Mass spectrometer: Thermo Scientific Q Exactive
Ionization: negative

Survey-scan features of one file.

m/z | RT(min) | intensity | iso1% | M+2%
201.049 | 11.53 | 7.9e4 | - | -
213.015 | 11.53 | 4.7e4 | - | -
224.056 | 11.55 | 7.0e4 | - | -
286.912 | 11.55 | 6.5e4 | - | -
180.030 | 11.55 | 4.0e4 | - | -
237.950 | 11.55 | 4.0e4 | - | -
116.062 | 11.57 | 8.3e4 | - | -
232.924 | 11.57 | 5.2e4 | - | -
139.999 | 11.57 | 4.1e4 | - | -
192.911 | 11.57 | 3.6e4 | - | -
304.039 | 11.57 | 3.6e4 | - | -
250.981 | 11.60 | 1.3e5 | - | -
313.931 | 11.60 | 1.2e5 | - | -
272.883 | 11.60 | 7.3e4 | - | -
176.983 | 11.60 | 4.3e4 | - | -
174.954 | 11.60 | 3.7e4 | - | -
165.019 | 11.62 | 3.0e5 | 10 | -
188.905 | 11.62 | 6.2e4 | - | -
246.981 | 11.62 | 6.0e4 | - | -
151.948 | 11.62 | 4.1e4 | - | -
181.009 | 11.65 | 1.4e5 | - | -
187.097 | 11.65 | 1.3e5 | - | -
278.000 | 11.67 | 2.8e5 | - | -
99.006 | 11.67 | 2.8e5 | - | -
236.953 | 11.67 | 2.0e5 | - | -
196.994 | 11.67 | 1.8e5 | - | -
204.970 | 11.67 | 8.5e4 | - | -
256.995 | 11.67 | 6.1e4 | - | -
320.047 | 11.69 | 7.0e4 | - | -
348.139 | 11.72 | 2.6e5 | 9 | -
347.140 | 11.72 | 1.0e5 | - | -
117.928 | 11.74 | 1.1e5 | - | -
283.141 | 11.74 | 7.0e4 | - | -
285.001 | 11.77 | 2.3e5 | - | -
116.972 | 11.77 | 1.6e5 | - | -
312.988 | 11.77 | 1.4e5 | - | -
192.958 | 11.77 | 5.9e4 | - | -
118.969 | 11.77 | 5.1e4 | - | -
229.009 | 11.77 | 4.5e4 | - | -
127.001 | 11.77 | 4.0e4 | - | -
240.155 | 11.77 | 3.9e4 | - | -
145.030 | 11.79 | 1.0e5 | - | -
225.054 | 11.79 | 9.4e4 | - | -
407.136 | 11.79 | 6.1e4 | - | -
267.000 | 11.79 | 5.2e4 | - | -
158.033 | 11.79 | 4.9e4 | - | -
187.107 | 11.79 | 4.1e4 | - | -
475.133 | 11.81 | 9.5e4 | - | -
207.058 | 11.81 | 8.0e4 | - | -
470.227 | 11.84 | 2.4e5 | - | -
247.949 | 11.84 | 1.4e5 | - | -
158.939 | 11.84 | 1.3e5 | - | -
141.071 | 11.84 | 5.8e4 | - | -
122.025 | 11.84 | 4.7e4 | - | -
130.135 | 11.84 | 4.7e4 | - | -
273.103 | 11.84 | 4.4e4 | - | -
409.103 | 11.84 | 4.2e4 | - | -
534.222 | 11.84 | 4.0e4 | - | -
157.024 | 11.84 | 4.0e4 | - | -
220.153 | 11.84 | 3.6e4 | - | -
156.027 | 11.86 | 2.1e5 | - | -
248.196 | 11.86 | 2.0e5 | - | -
223.156 | 11.86 | 1.6e5 | - | -
160.089 | 11.86 | 1.1e5 | - | -
212.835 | 11.86 | 9.4e4 | - | -
251.097 | 11.86 | 4.6e4 | - | -
269.058 | 11.86 | 4.0e4 | - | -
267.066 | 11.86 | 4.0e4 | - | -
219.009 | 11.88 | 2.1e5 | - | -
249.068 | 11.88 | 1.3e5 | - | -
214.833 | 11.88 | 1.0e5 | - | -
200.087 | 11.88 | 5.8e4 | - | -
469.224 | 11.88 | 5.1e4 | - | -
134.036 | 11.88 | 4.2e4 | - | -
143.023 | 11.91 | 3.7e5 | - | -
196.061 | 11.91 | 3.0e5 | 15 | -
281.107 | 11.91 | 2.5e5 | - | -
334.127 | 11.91 | 2.1e5 | - | -
205.051 | 11.91 | 1.5e5 | - | -
350.155 | 11.91 | 1.2e5 | - | -
382.145 | 11.91 | 1.1e5 | - | -
120.987 | 11.91 | 7.6e4 | - | -
425.068 | 11.91 | 7.2e4 | - | -
402.161 | 11.91 | 6.9e4 | - | -
265.002 | 11.91 | 6.8e4 | - | -
484.243 | 11.91 | 5.9e4 | - | -
219.945 | 11.91 | 4.8e4 | - | -
181.009 | 11.91 | 4.7e4 | - | -
185.029 | 11.91 | 4.5e4 | - | -
250.076 | 11.93 | 3.4e5 | - | -
367.153 | 11.93 | 1.9e5 | - | -
116.032 | 11.93 | 1.4e5 | - | -
201.071 | 11.93 | 1.2e5 | - | -
243.973 | 11.93 | 7.2e4 | - | -
154.001 | 11.93 | 6.2e4 | - | -
372.160 | 11.93 | 6.1e4 | - | -
116.035 | 11.93 | 6.1e4 | - | -
112.999 | 11.93 | 5.5e4 | - | -
92.025 | 11.93 | 5.4e4 | - | -
77.015 | 11.95 | 2.7e5 | - | -
183.994 | 11.95 | 2.0e5 | - | -
401.115 | 11.95 | 1.7e5 | - | -
277.087 | 11.95 | 1.3e5 | - | -
301.152 | 11.95 | 9.5e4 | - | -
305.023 | 11.95 | 9.0e4 | - | -
91.003 | 11.95 | 7.7e4 | - | -
246.065 | 11.95 | 6.0e4 | - | -
165.075 | 11.95 | 5.8e4 | - | -
89.016 | 11.98 | 1.9e5 | - | -
223.156 | 11.98 | 1.8e5 | - | -
71.013 | 11.98 | 1.2e5 | - | -
116.112 | 11.98 | 1.0e5 | - | -
275.108 | 11.98 | 8.8e4 | - | -
121.041 | 11.98 | 6.9e4 | - | -
326.097 | 11.98 | 6.6e4 | - | -
137.986 | 11.98 | 6.5e4 | - | -
281.037 | 11.98 | 5.8e4 | - | -
217.029 | 11.98 | 4.9e4 | - | -
118.082 | 12.00 | 4.2e5 | - | -
369.153 | 12.00 | 3.3e5 | - | -
167.134 | 12.00 | 3.3e5 | - | -
105.071 | 12.00 | 2.9e5 | - | -
316.171 | 12.00 | 2.7e5 | - | -
88.039 | 12.00 | 2.0e5 | - | -
219.046 | 12.00 | 1.9e5 | - | -
76.028 | 12.00 | 1.7e5 | - | -
119.035 | 12.00 | 1.5e5 | - | -
156.066 | 12.00 | 1.4e5 | - | -
174.037 | 12.00 | 9.4e4 | - | -
168.070 | 12.00 | 9.1e4 | - | -
402.107 | 12.00 | 8.6e4 | - | -
224.054 | 12.00 | 6.5e4 | - | -
353.149 | 12.00 | 3.7e4 | - | -
479.259 | 12.02 | 4.1e5 | 18 | -
219.009 | 12.02 | 3.1e5 | - | -
370.933 | 12.02 | 2.5e5 | - | -
225.054 | 12.02 | 2.5e5 | - | -
327.088 | 12.02 | 2.2e5 | - | -
413.116 | 12.02 | 2.0e5 | - | -
222.943 | 12.02 | 2.0e5 | - | -
377.138 | 12.02 | 1.9e5 | - | -
371.390 | 12.02 | 1.9e5 | - | -
365.146 | 12.02 | 1.6e5 | - | -
430.177 | 12.02 | 1.6e5 | - | -
214.072 | 12.02 | 1.4e5 | - | -
317.117 | 12.02 | 1.4e5 | - | -
182.066 | 12.02 | 1.2e5 | - | -
171.102 | 12.02 | 1.1e5 | - | -
379.383 | 12.02 | 9.5e4 | - | -
270.092 | 12.02 | 9.5e4 | - | -
89.992 | 12.02 | 9.0e4 | - | -
563.229 | 12.02 | 8.9e4 | - | -
116.034 | 12.02 | 8.5e4 | - | -
147.048 | 12.02 | 7.5e4 | - | -
103.031 | 12.02 | 4.0e4 | - | -
138.067 | 12.02 | 3.6e4 | - | -
120.057 | 12.05 | 4.1e5 | - | -
186.077 | 12.05 | 3.1e5 | - | -
243.090 | 12.05 | 3.0e5 | - | -
86.051 | 12.05 | 2.1e5 | - | -
130.041 | 12.05 | 1.7e5 | - | -
215.033 | 12.05 | 1.6e5 | - | -
248.197 | 12.05 | 1.4e5 | - | -
453.162 | 12.05 | 1.2e5 | - | -
307.113 | 12.05 | 1.1e5 | - | -
138.056 | 12.05 | 8.9e4 | - | -
380.153 | 12.05 | 8.3e4 | - | -
170.082 | 12.05 | 7.1e4 | - | -
110.045 | 12.07 | 4.2e5 | - | -
232.076 | 12.07 | 2.4e5 | - | -
370.929 | 12.07 | 2.3e5 | - | -
99.027 | 12.07 | 1.8e5 | - | -
228.082 | 12.07 | 1.7e5 | - | -
564.233 | 12.07 | 1.7e5 | - | -
261.092 | 12.07 | 1.6e5 | - | -
365.139 | 12.07 | 1.5e5 | - | -
278.118 | 12.07 | 1.4e5 | - | -
113.024 | 12.07 | 1.3e5 | - | -
230.078 | 12.07 | 1.1e5 | - | -
378.908 | 12.07 | 1.0e5 | - | -
232.013 | 12.07 | 8.9e4 | - | -
373.125 | 12.07 | 8.0e4 | - | -
88.035 | 12.07 | 4.1e4 | - | -
453.150 | 12.07 | 3.6e4 | - | -
117.033 | 12.09 | 4.2e5 | - | -
102.046 | 12.09 | 4.0e5 | - | -
77.015 | 12.09 | 3.5e5 | - | -
104.062 | 12.09 | 3.3e5 | - | -
105.003 | 12.09 | 3.2e5 | - | -
239.077 | 12.09 | 3.0e5 | - | -
183.993 | 12.09 | 2.7e5 | - | -
149.112 | 12.09 | 2.6e5 | - | -
371.386 | 12.09 | 2.1e5 | - | -
151.059 | 12.09 | 1.9e5 | - | -
148.997 | 12.09 | 1.8e5 | - | -
152.055 | 12.09 | 1.8e5 | - | -
229.066 | 12.09 | 1.5e5 | - | -
222.057 | 12.09 | 1.2e5 | - | -
287.090 | 12.09 | 1.1e5 | - | -
159.077 | 12.09 | 1.1e5 | - | -
73.996 | 12.09 | 1.1e5 | - | -
143.035 | 12.09 | 9.0e4 | - | -
168.066 | 12.09 | 8.4e4 | - | -
89.069 | 12.09 | 6.9e4 | - | -
107.053 | 12.09 | 6.7e4 | - | -
167.135 | 12.12 | 3.9e5 | - | -
105.072 | 12.12 | 3.3e5 | - | -
227.087 | 12.12 | 3.1e5 | - | -
107.042 | 12.12 | 1.9e5 | - | -
211.072 | 12.12 | 1.6e5 | - | -
165.059 | 12.12 | 1.4e5 | - | -
181.054 | 12.12 | 1.3e5 | - | -
116.025 | 12.12 | 1.1e5 | - | -
161.045 | 12.12 | 9.8e4 | - | -
75.063 | 12.12 | 9.6e4 | - | -
108.029 | 12.12 | 8.4e4 | - | -
89.991 | 12.12 | 7.9e4 | - | -
279.058 | 12.12 | 7.1e4 | - | -
331.182 | 12.12 | 6.9e4 | - | -
308.128 | 12.12 | 6.9e4 | - | -
281.037 | 12.12 | 6.4e4 | - | -
245.141 | 12.12 | 6.1e4 | - | -
128.004 | 12.12 | 5.9e4 | - | -
283.053 | 12.12 | 5.8e4 | - | -
381.149 | 12.14 | 3.2e5 | - | -
267.079 | 12.14 | 3.1e5 | - | -
564.225 | 12.14 | 2.0e5 | - | -
152.046 | 12.14 | 1.8e5 | - | -
232.085 | 12.14 | 1.7e5 | - | -
121.032 | 12.14 | 1.6e5 | - | -
243.082 | 12.14 | 1.6e5 | - | -
393.141 | 12.14 | 1.5e5 | - | -
343.065 | 12.14 | 1.3e5 | - | -
378.911 | 12.14 | 1.2e5 | - | -
137.027 | 12.14 | 1.0e5 | - | -
222.059 | 12.14 | 9.6e4 | - | -
93.038 | 12.14 | 7.2e4 | - | -
249.076 | 12.14 | 6.5e4 | - | -
131.071 | 12.14 | 5.5e4 | - | -
215.015 | 12.14 | 3.7e4 | - | -
183.060 | 12.16 | 2.6e5 | - | -
165.019 | 12.16 | 1.9e5 | - | -
106.041 | 12.16 | 8.9e4 | - | -
343.074 | 12.16 | 7.8e4 | - | -
199.055 | 12.16 | 7.4e4 | - | -
400.155 | 12.16 | 6.5e4 | - | -
165.050 | 12.16 | 6.2e4 | - | -
121.014 | 12.16 | 5.6e4 | - | -
185.118 | 12.16 | 5.6e4 | - | -
159.066 | 12.16 | 5.5e4 | - | -
203.869 | 12.16 | 5.0e4 | - | -
267.000 | 12.16 | 4.8e4 | - | -
106.013 | 12.16 | 4.0e4 | - | -
134.047 | 12.19 | 3.2e5 | - | -
147.039 | 12.19 | 5.3e4 | - | -
157.050 | 12.19 | 4.9e4 | - | -
258.073 | 12.19 | 4.6e4 | - | -
205.867 | 12.19 | 4.4e4 | - | -
150.056 | 12.19 | 4.2e4 | - | -
212.068 | 12.21 | 2.8e5 | - | -
197.040 | 12.21 | 1.6e5 | - | -
262.123 | 12.21 | 1.2e5 | - | -
134.865 | 12.21 | 1.1e5 | - | -
158.082 | 12.21 | 5.3e4 | - | -
114.056 | 12.21 | 4.6e4 | - | -
389.291 | 12.21 | 3.8e4 | - | -
118.005 | 12.21 | 3.8e4 | - | -
411.135 | 12.21 | 3.7e4 | - | -
183.102 | 12.21 | 3.7e4 | - | -
148.040 | 12.21 | 3.6e4 | - | -
379.379 | 12.23 | 1.1e5 | - | -
322.144 | 12.23 | 1.0e5 | - | -
298.099 | 12.23 | 9.3e4 | - | -
207.058 | 12.23 | 8.0e4 | - | -
331.097 | 12.23 | 6.3e4 | - | -
116.035 | 12.23 | 5.5e4 | - | -
166.026 | 12.23 | 4.6e4 | - | -
137.035 | 12.23 | 4.5e4 | - | -
159.085 | 12.23 | 3.8e4 | - | -
273.103 | 12.23 | 3.8e4 | - | -
127.040 | 12.23 | 3.7e4 | - | -
184.997 | 12.26 | 2.0e5 | - | -
168.041 | 12.26 | 8.8e4 | - | -
74.015 | 12.26 | 7.8e4 | - | -
158.033 | 12.26 | 4.4e4 | - | -
244.113 | 12.28 | 3.3e5 | - | -
245.043 | 12.28 | 1.7e5 | - | -
289.050 | 12.28 | 1.1e5 | - | -
325.118 | 12.28 | 3.6e4 | - | -
377.130 | 12.30 | 6.3e4 | - | -
346.116 | 12.30 | 6.2e4 | - | -
392.141 | 12.30 | 5.9e4 | - | -
173.082 | 12.30 | 4.7e4 | - | -
183.004 | 12.30 | 4.2e4 | - | -
234.048 | 12.33 | 1.6e5 | - | -
285.001 | 12.33 | 1.4e5 | - | -
135.045 | 12.35 | 2.3e5 | - | -
135.971 | 12.35 | 1.7e5 | - | -
140.964 | 12.35 | 5.8e4 | - | -
368.096 | 12.35 | 4.9e4 | - | -
192.958 | 12.35 | 4.8e4 | - | -
116.112 | 12.35 | 4.2e4 | - | -
116.972 | 12.38 | 1.4e5 | - | -
219.037 | 12.38 | 9.0e4 | - | -
326.049 | 12.38 | 4.5e4 | - | -
246.056 | 12.40 | 1.0e5 | - | -
236.045 | 12.40 | 5.9e4 | - | -
77.015 | 12.42 | 1.7e5 | - | -
261.067 | 12.45 | 2.9e5 | - | -
233.053 | 12.45 | 4.7e4 | - | -
118.969 | 12.45 | 4.2e4 | - | -
141.070 | 12.50 | 7.5e4 | - | -
224.803 | 12.50 | 4.7e4 | - | -
91.031 | 12.55 | 4.8e4 | - | -
265.083 | 12.62 | 3.5e5 | 11 | -
119.947 | 12.62 | 8.5e4 | - | -
210.931 | 12.67 | 6.3e4 | - | -
381.107 | 12.67 | 4.1e4 | - | -
359.125 | 12.69 | 2.9e5 | 17 | -
116.035 | 12.69 | 3.8e4 | - | -
112.985 | 12.72 | 1.1e5 | - | -
301.135 | 12.74 | 6.4e4 | - | -
197.054 | 12.77 | 1.0e5 | - | -
200.029 | 12.77 | 9.5e4 | - | -
97.041 | 12.77 | 9.1e4 | - | -
101.981 | 12.77 | 5.4e4 | - | -
155.874 | 12.77 | 4.1e4 | - | -
155.044 | 12.77 | 3.6e4 | - | -
173.957 | 12.84 | 5.2e4 | - | -
145.014 | 12.89 | 1.5e5 | - | -
140.963 | 12.89 | 8.9e4 | - | -
240.964 | 12.89 | 4.6e4 | - | -
116.035 | 12.89 | 3.6e4 | - | -
357.109 | 12.92 | 1.5e5 | 17 | -
77.015 | 12.94 | 1.5e5 | - | -
280.957 | 12.94 | 4.3e4 | - | -
142.996 | 12.94 | 4.2e4 | - | -
181.009 | 12.97 | 1.6e5 | - | -
204.970 | 12.97 | 1.2e5 | - | -
141.070 | 12.97 | 8.1e4 | - | -
162.960 | 12.97 | 4.6e4 | - | -
126.950 | 12.97 | 3.6e4 | - | -
143.991 | 12.99 | 1.7e5 | - | -
115.004 | 12.99 | 1.1e5 | - | -
270.942 | 12.99 | 4.1e4 | - | -
99.006 | 13.02 | 3.3e5 | - | -
246.981 | 13.02 | 1.0e5 | - | -
236.992 | 13.02 | 4.5e4 | - | -
256.995 | 13.04 | 1.8e5 | - | -
223.020 | 13.04 | 1.4e5 | - | -
283.028 | 13.04 | 1.0e5 | - | -
381.009 | 13.04 | 7.8e4 | - | -
173.957 | 13.04 | 5.9e4 | - | -
338.999 | 13.04 | 5.8e4 | - | -
365.032 | 13.04 | 3.8e4 | - | -
132.982 | 13.07 | 2.4e5 | - | -
299.006 | 13.07 | 1.7e5 | - | -
313.931 | 13.07 | 1.6e5 | - | -
90.971 | 13.07 | 1.2e5 | - | -
322.967 | 13.07 | 6.0e4 | - | -
80.917 | 13.07 | 4.1e4 | - | -
286.974 | 13.07 | 3.8e4 | - | -
78.919 | 13.07 | 3.7e4 | - | -
298.022 | 13.14 | 6.3e4 | - | -
245.997 | 13.14 | 4.0e4 | - | -
145.050 | 13.16 | 2.8e5 | 6 | -
222.036 | 13.16 | 1.1e5 | - | -
88.040 | 13.16 | 9.8e4 | - | -
176.009 | 13.19 | 1.6e5 | - | -
201.071 | 13.19 | 1.3e5 | - | -
281.073 | 13.19 | 1.3e5 | - | -
250.981 | 13.19 | 1.1e5 | - | -
141.071 | 13.19 | 8.1e4 | - | -
422.113 | 13.19 | 5.1e4 | - | -
342.065 | 13.19 | 4.6e4 | - | -
357.059 | 13.19 | 4.4e4 | - | -
416.096 | 13.19 | 4.2e4 | - | -
216.028 | 13.19 | 3.9e4 | - | -
303.055 | 13.19 | 3.6e4 | - | -
400.131 | 13.21 | 1.3e5 | - | -
174.008 | 13.21 | 1.2e5 | - | -
145.062 | 13.21 | 5.2e4 | - | -
134.047 | 13.24 | 3.6e5 | - | -
276.040 | 13.24 | 2.2e5 | - | -
303.131 | 13.24 | 1.3e5 | - | -
158.043 | 13.24 | 1.2e5 | - | -
335.077 | 13.24 | 1.1e5 | - | -
190.037 | 13.24 | 8.8e4 | - | -
148.906 | 13.24 | 6.9e4 | - | -
178.006 | 13.24 | 6.0e4 | - | -
171.957 | 13.24 | 5.3e4 | - | -
541.170 | 13.24 | 3.6e4 | - | -
275.056 | 13.26 | 1.4e5 | - | -
398.123 | 13.26 | 1.1e5 | - | -
294.013 | 13.26 | 1.0e5 | - | -
341.094 | 13.26 | 9.4e4 | - | -
316.052 | 13.26 | 7.9e4 | - | -
220.996 | 13.26 | 7.8e4 | - | -
476.117 | 13.26 | 7.2e4 | - | -
356.171 | 13.26 | 6.9e4 | - | -
